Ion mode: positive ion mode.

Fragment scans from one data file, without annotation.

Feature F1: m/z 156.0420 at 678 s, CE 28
strong (>30%): 156.042
medium (5-30%): 133.974 130.063 115.964 74.097

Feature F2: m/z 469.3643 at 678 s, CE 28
strong (>30%): 469.365
medium (5-30%): 469.306

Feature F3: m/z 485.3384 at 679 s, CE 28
strong (>30%): 485.341

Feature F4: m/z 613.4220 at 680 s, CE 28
strong (>30%): 613.421

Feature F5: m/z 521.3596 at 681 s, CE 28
strong (>30%): 521.359 520.485
medium (5-30%): 521.482

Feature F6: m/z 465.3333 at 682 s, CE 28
strong (>30%): 465.333
medium (5-30%): 51.704

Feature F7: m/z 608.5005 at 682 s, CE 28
strong (>30%): 608.499
weak (<5%): 67.612

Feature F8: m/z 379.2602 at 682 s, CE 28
strong (>30%): 379.260

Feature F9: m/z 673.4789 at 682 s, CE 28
strong (>30%): 673.481
weak (<5%): 543.364 74.832

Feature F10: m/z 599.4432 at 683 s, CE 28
strong (>30%): 599.442 598.428

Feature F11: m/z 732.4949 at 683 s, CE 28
strong (>30%): 732.503 701.425
medium (5-30%): 702.429 459.200

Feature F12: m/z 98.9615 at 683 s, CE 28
strong (>30%): 88.503 57.935

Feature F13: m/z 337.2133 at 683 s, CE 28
strong (>30%): 337.213 321.314 97.101 83.086 69.070

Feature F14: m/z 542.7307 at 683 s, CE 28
strong (>30%): 290.846 206.885 122.924

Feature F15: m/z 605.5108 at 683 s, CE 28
strong (>30%): 605.511
medium (5-30%): 323.255 67.280
weak (<5%): 324.258 67.392 67.276

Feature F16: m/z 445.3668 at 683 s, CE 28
strong (>30%): 445.365 139.075

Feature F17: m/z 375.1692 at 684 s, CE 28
strong (>30%): 375.169

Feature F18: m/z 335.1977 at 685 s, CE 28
strong (>30%): 335.194

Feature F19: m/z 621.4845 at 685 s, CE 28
strong (>30%): 621.485
weak (<5%): 69.055

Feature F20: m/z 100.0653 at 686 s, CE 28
strong (>30%): 93.057
medium (5-30%): 100.065

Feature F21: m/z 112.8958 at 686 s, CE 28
strong (>30%): 112.896 86.060

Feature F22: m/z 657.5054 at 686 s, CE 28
strong (>30%): 657.505
medium (5-30%): 319.224
weak (<5%): 375.249 73.058

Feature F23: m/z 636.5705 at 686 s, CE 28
strong (>30%): 636.570
medium (5-30%): 381.334 380.330 70.731
weak (<5%): 70.843

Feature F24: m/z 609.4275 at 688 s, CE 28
strong (>30%): 609.425

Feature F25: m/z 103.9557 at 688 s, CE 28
strong (>30%): 62.929

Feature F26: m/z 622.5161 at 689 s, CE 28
strong (>30%): 622.516
medium (5-30%): 69.170

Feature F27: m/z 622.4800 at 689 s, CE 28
strong (>30%): 622.479
medium (5-30%): 621.481

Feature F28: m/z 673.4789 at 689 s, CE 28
strong (>30%): 673.479

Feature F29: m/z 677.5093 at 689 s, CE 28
strong (>30%): 677.508
medium (5-30%): 112.076

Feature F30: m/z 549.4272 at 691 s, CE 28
strong (>30%): 549.543 548.540
medium (5-30%): 549.428

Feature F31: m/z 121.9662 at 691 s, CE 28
strong (>30%): 120.081 107.073

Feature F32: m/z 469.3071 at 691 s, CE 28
strong (>30%): 469.306
medium (5-30%): 203.010

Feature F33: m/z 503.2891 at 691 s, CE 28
strong (>30%): 503.289 136.940
medium (5-30%): 484.284 466.272

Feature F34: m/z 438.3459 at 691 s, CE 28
strong (>30%): 438.346

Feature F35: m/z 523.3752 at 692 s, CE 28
strong (>30%): 523.375

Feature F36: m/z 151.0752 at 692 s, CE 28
strong (>30%): 151.075
medium (5-30%): 123.080 108.904

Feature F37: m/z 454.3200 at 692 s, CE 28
strong (>30%): 454.320 187.036

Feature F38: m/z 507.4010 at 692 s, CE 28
strong (>30%): 507.401
medium (5-30%): 56.379

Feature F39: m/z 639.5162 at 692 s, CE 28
strong (>30%): 639.515
medium (5-30%): 115.037

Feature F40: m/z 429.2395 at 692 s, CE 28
strong (>30%): 429.239 204.131 203.127
